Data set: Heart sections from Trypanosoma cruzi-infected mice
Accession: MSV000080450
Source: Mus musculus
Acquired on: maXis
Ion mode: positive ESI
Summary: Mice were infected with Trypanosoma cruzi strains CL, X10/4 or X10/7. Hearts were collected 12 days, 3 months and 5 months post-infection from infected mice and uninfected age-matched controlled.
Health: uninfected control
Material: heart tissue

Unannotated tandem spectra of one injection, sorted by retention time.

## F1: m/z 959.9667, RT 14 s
{"peaks": [[959.963,999],[174.004,118],[169.982,115],[339.938,109],[501.768,109],[199.112,107],[212.915,101],[310.853,101],[466.236,101],[120.084,98],[202.211,95],[203.935,95],[703.731,95],[79.060,93],[191.086,93],[153.055,90],[281.956,90],[407.207,90],[623.943,90],[177.069,79],[201.936,79],[258.109,79],[259.931,79],[125.054,76],[366.144,73],[876.704,73],[288.869,70],[452.936,70],[530.972,65],[314.121,62],[335.909,62],[723.704,62],[501.845,59],[667.739,56],[284.998,53],[677.973,53]]}

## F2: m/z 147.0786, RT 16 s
{"peaks": [[84.046,999],[84.083,363],[130.051,124],[105.009,30],[137.040,25],[108.041,21],[130.089,21],[102.059,19],[100.023,18],[131.056,18],[125.036,18],[131.083,16],[87.045,14],[102.093,14],[85.031,14],[101.013,14],[112.109,13],[136.046,13],[147.079,12]]}

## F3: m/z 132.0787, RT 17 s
{"peaks": [[90.057,999],[132.079,609],[87.057,134],[87.080,66],[114.068,36],[91.059,23],[115.053,22],[102.092,15],[86.074,14],[105.007,13],[123.016,12],[118.036,10]]}

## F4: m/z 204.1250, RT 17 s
{"peaks": [[85.030,999],[174.987,118],[204.123,115],[86.033,50],[144.104,46],[84.082,45],[145.051,24],[156.978,22],[86.997,19],[175.986,16],[104.903,16],[184.015,16],[199.999,15],[102.904,14],[181.999,14],[139.988,11]]}

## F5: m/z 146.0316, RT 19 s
{"peaks": [[84.046,999],[84.082,208],[130.053,117],[87.047,52],[102.055,49],[105.005,43],[123.016,39],[126.026,39],[137.042,35],[118.040,34],[104.902,33],[87.000,25],[119.035,20],[121.040,17],[131.018,14],[85.050,13],[141.057,13],[84.957,13],[100.025,12],[146.030,12],[86.059,12],[83.879,11],[138.043,10]]}

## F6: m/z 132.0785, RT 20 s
{"peaks": [[90.057,999],[132.078,744],[87.058,115],[86.099,87],[87.080,78],[114.067,68],[91.059,35],[86.073,35],[105.005,27],[86.993,23],[123.019,19],[88.043,17],[115.053,13]]}

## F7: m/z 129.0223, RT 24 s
{"peaks": [[105.005,999],[86.994,258],[123.013,246],[84.962,212],[106.006,205],[83.020,162],[84.086,156],[100.024,152],[84.019,131],[122.990,128],[88.992,121],[125.020,103],[103.057,100],[87.998,96],[118.035,87]]}

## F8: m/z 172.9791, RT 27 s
{"peaks": [[102.972,999],[84.960,986],[117.936,426],[118.945,413],[84.081,360],[154.942,348],[90.950,330],[123.943,287],[123.014,274],[131.970,265],[136.933,235],[135.947,209],[138.967,200],[148.952,200],[115.978,191],[98.986,174],[88.078,161],[100.030,161],[118.035,156],[113.006,152],[105.000,148],[108.960,148],[154.965,143],[104.965,126],[119.956,126],[120.980,117],[128.955,113],[159.971,109],[100.988,100],[113.964,96],[136.953,91],[114.974,82]]}

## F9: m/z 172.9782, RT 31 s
{"peaks": [[84.961,999],[138.994,273],[84.084,254],[90.950,244],[97.011,206],[102.970,178],[136.953,171],[154.067,159],[128.955,140],[132.012,136],[118.943,133],[105.003,124],[120.987,117],[167.020,117],[106.006,114],[151.029,114],[117.940,105],[74.978,101],[154.964,101],[108.963,98],[82.064,95],[153.042,92],[146.962,89],[131.954,86],[123.012,82],[133.987,82],[100.945,79],[74.953,73],[105.935,70],[146.084,67],[140.031,63],[115.008,60],[89.958,54]]}

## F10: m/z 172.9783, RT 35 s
{"peaks": [[84.962,999],[102.970,375],[136.958,273],[119.022,145],[120.984,145],[128.953,132],[128.019,125],[94.003,122],[121.949,122],[106.027,105],[86.997,98],[136.931,98],[138.995,95],[104.959,91],[113.965,91],[114.972,91],[130.988,88],[156.058,84],[161.035,78],[105.002,51],[120.867,51]]}

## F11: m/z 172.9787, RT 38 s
{"peaks": [[84.961,999],[154.938,189],[118.017,171],[102.971,136],[120.984,136],[105.004,130],[104.976,127],[74.954,124],[85.960,112],[108.958,112],[154.916,112],[128.021,109],[91.059,96],[119.951,84],[84.083,81],[102.092,81],[79.000,78],[138.996,78],[92.952,68],[146.962,59],[156.052,53],[137.035,50]]}

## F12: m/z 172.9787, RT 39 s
{"peaks": [[84.962,999],[102.973,478],[90.950,251],[122.975,251],[84.083,204],[84.047,153],[120.984,149],[86.992,141],[117.935,141],[148.978,141],[82.067,137],[118.946,133],[92.902,121],[107.950,121],[110.108,106],[136.937,106],[165.010,106],[128.975,94],[147.000,94],[130.966,86],[154.963,86],[154.945,67],[105.003,43]]}

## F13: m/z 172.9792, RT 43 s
{"peaks": [[84.962,999],[102.972,358],[104.993,112],[136.956,112],[148.952,100],[96.017,95],[86.958,87],[87.947,87],[81.054,84],[123.039,82],[94.042,79],[122.019,79],[84.082,77],[85.031,77],[154.942,74],[130.965,69],[126.973,54],[105.919,49]]}

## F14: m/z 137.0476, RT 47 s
{"peaks": [[137.047,999],[90.949,336],[91.055,186],[82.040,174],[93.010,154],[107.951,142],[119.085,142],[119.035,138],[128.050,105]]}

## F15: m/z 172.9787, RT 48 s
{"peaks": [[84.962,999],[120.982,220],[102.972,209],[123.014,179],[103.023,154],[122.020,146],[103.957,143],[149.961,143],[80.994,139],[105.005,139],[129.025,124],[116.055,117],[129.106,113],[128.951,99],[80.933,91],[84.925,91],[151.005,91],[161.070,88],[90.943,80],[89.941,77],[85.055,59]]}

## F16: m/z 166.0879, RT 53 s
{"peaks": [[120.082,999],[103.056,354],[84.961,214],[102.972,118],[121.085,84],[105.043,32],[95.049,30],[93.074,22],[120.980,22],[118.070,22],[125.991,22],[77.041,19],[96.081,19],[91.055,19],[80.994,18],[90.934,18],[136.959,18],[105.069,17],[107.054,17],[124.087,17],[103.018,14],[118.944,13],[98.957,12]]}

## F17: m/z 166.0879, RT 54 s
{"peaks": [[120.083,999],[103.057,420],[84.961,145],[79.056,110],[121.086,108],[91.056,43],[95.051,40],[102.972,40],[107.052,36],[118.940,22],[144.084,22],[104.063,21],[78.954,20],[94.073,20],[119.071,17],[131.051,17],[118.064,15],[80.050,15],[90.950,13],[114.971,13],[120.056,13]]}

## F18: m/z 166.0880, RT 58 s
{"peaks": [[120.082,999],[84.962,134],[103.056,101],[93.074,73],[105.046,46],[79.055,35],[107.053,24],[91.057,21],[95.052,21],[102.972,21],[120.986,15],[121.986,15],[136.034,12],[166.090,11],[90.949,10]]}

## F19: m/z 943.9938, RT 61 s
{"peaks": [[943.996,999],[430.753,178],[367.902,145],[607.337,130],[634.137,115],[460.658,108],[652.627,104],[504.270,97],[845.492,97],[644.502,93],[902.017,93],[546.189,89],[931.551,78],[482.798,74],[940.179,67],[643.239,59],[642.312,45]]}

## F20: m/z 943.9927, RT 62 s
{"peaks": [[943.997,999],[548.374,127],[673.182,106],[408.950,101],[512.211,99],[673.773,86],[470.372,83],[922.002,80],[818.473,78],[453.274,70],[559.127,60],[320.914,57],[428.759,57],[484.724,57],[852.061,57],[832.769,54],[660.632,52],[850.953,52],[902.008,47],[516.706,44],[903.961,44]]}

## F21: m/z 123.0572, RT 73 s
{"peaks": [[80.052,999],[123.057,979],[96.045,444]]}

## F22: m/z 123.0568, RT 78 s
{"peaks": [[123.057,999],[80.052,463],[78.037,131],[96.047,90],[80.091,14]]}

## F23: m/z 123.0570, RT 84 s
{"peaks": [[123.057,999],[80.050,757],[78.034,227],[96.044,214],[78.998,66]]}

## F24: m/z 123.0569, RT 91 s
{"peaks": [[123.057,999],[80.051,568],[78.035,174],[96.045,173]]}

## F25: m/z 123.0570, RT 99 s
{"peaks": [[123.057,999],[80.051,573],[96.047,110],[106.028,32],[98.977,23]]}

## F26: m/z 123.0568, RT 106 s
{"peaks": [[123.057,999],[80.050,831],[96.046,195],[98.051,36],[78.030,35]]}

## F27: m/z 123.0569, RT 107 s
{"peaks": [[123.057,999],[80.051,737],[96.047,124],[78.037,94],[81.054,30]]}

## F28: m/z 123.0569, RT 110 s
{"peaks": [[123.057,999],[80.051,511],[96.048,127],[78.035,72],[116.011,38]]}

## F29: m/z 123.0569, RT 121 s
{"peaks": [[123.057,999],[80.051,879],[96.046,179],[78.035,124],[106.037,62]]}

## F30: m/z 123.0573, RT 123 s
{"peaks": [[123.057,999],[80.051,530],[96.044,170],[78.036,92],[106.031,46]]}

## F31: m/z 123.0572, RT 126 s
{"peaks": [[123.056,999],[80.051,854],[96.046,313],[78.036,88],[78.087,62]]}

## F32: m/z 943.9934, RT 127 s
{"peaks": [[943.989,999],[561.978,272],[329.922,232],[663.228,213],[790.083,204],[90.015,182],[234.943,182],[557.797,182],[268.935,177],[348.895,177],[181.099,168],[502.743,164],[570.737,159],[660.602,150],[735.948,141],[373.859,109],[515.990,109],[353.005,104],[718.936,91],[531.723,86],[413.802,82],[582.686,77],[551.595,50]]}

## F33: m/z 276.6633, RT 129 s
{"peaks": [[84.083,999],[136.078,513],[130.088,235],[119.050,211],[204.947,184],[202.052,144],[146.067,131],[238.869,131],[245.030,127],[180.895,111],[81.069,107],[195.048,107],[251.114,104],[129.105,101],[84.035,94],[169.849,94],[170.919,94],[139.065,90],[188.068,90],[191.004,87],[249.102,87],[169.935,80],[91.050,74],[94.068,70],[185.080,67],[171.047,64],[268.242,57],[268.814,50],[268.289,44]]}

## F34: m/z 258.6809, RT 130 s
{"peaks": [[84.083,999],[85.086,297],[129.103,259],[163.050,220],[252.101,193],[207.063,189],[83.062,170],[154.944,158],[196.173,147],[86.101,143],[157.055,143],[119.053,139],[143.051,127],[167.091,127],[200.954,127],[141.072,123],[185.129,123],[90.950,120],[93.047,120],[102.058,120],[157.106,120],[191.086,120],[105.036,116],[117.094,116],[109.033,108],[175.119,104],[186.130,104],[95.051,100],[170.102,100],[178.944,100],[234.987,100],[109.100,93],[110.074,85],[146.997,85],[176.942,85],[143.085,81]]}

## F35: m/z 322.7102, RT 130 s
{"peaks": [[84.083,999],[110.073,382],[84.047,243],[83.060,228],[112.082,179],[239.122,177],[95.065,173],[115.089,171],[129.103,160],[86.097,154],[82.068,130],[116.073,100],[209.106,100],[217.066,94],[131.104,90],[122.074,87],[186.951,87],[294.845,87],[166.108,85],[167.093,85],[292.844,85],[305.682,83],[124.111,81],[219.083,79],[228.103,79],[136.099,77],[187.106,77],[85.030,75],[196.111,73],[240.155,73],[95.051,70],[100.991,70],[136.058,70],[141.064,70],[141.108,70],[151.071,68]]}

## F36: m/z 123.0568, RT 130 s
{"peaks": [[80.051,999],[123.058,924],[96.050,76],[85.069,71],[78.037,42],[106.027,36]]}

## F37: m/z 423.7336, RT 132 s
{"peaks": [[84.083,999],[129.104,464],[84.047,360],[86.098,295],[102.057,251],[86.063,116],[248.162,83],[423.737,73],[130.087,59],[181.062,56],[376.250,55],[130.105,52],[156.105,49],[110.071,48],[147.115,47],[245.079,45],[85.086,40],[230.154,40],[103.060,38],[115.088,35],[88.042,34],[111.092,33],[175.121,33],[201.124,33],[87.100,32],[120.081,31],[243.097,28],[85.048,28],[112.083,26],[185.128,26],[129.066,26],[136.068,26],[140.107,26],[141.103,25],[115.056,24],[140.078,23]]}

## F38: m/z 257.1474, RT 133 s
{"peaks": [[84.083,999],[86.101,289],[110.074,216],[84.046,175],[140.146,159],[95.064,150],[91.056,118],[81.049,112],[237.133,112],[118.070,107],[119.052,98],[136.934,93],[85.975,91],[175.125,91],[85.087,89],[152.146,89],[109.071,86],[82.063,82],[111.093,82],[127.997,82],[142.123,82],[166.061,82],[194.128,80],[226.130,80],[247.054,80],[108.075,77],[89.044,75],[115.091,75],[132.981,75],[226.939,75],[181.113,73],[185.075,73],[137.003,71],[123.060,68],[124.104,66],[201.969,66]]}

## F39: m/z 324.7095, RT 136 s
{"peaks": [[120.082,999],[86.099,538],[84.083,483],[134.049,324],[110.072,251],[247.121,164],[108.070,127],[130.088,119],[175.076,87],[84.047,84],[87.102,65],[129.102,64],[135.049,64],[106.051,63],[85.085,55],[143.117,52],[191.120,50],[147.115,48],[149.077,47],[80.052,45],[103.059,41],[160.094,41],[109.044,38],[101.074,38],[200.075,37],[215.097,37],[249.095,36],[158.067,36],[95.052,35],[209.100,35],[107.089,35],[248.130,35],[119.051,34],[136.087,34],[131.059,32],[219.120,32]]}

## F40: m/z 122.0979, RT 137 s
{"peaks": [[80.052,999],[107.074,267],[122.099,267],[105.074,209],[105.047,166],[79.054,164],[106.069,151],[95.090,121],[95.057,116],[78.037,86],[96.037,78],[99.940,68],[103.060,55]]}
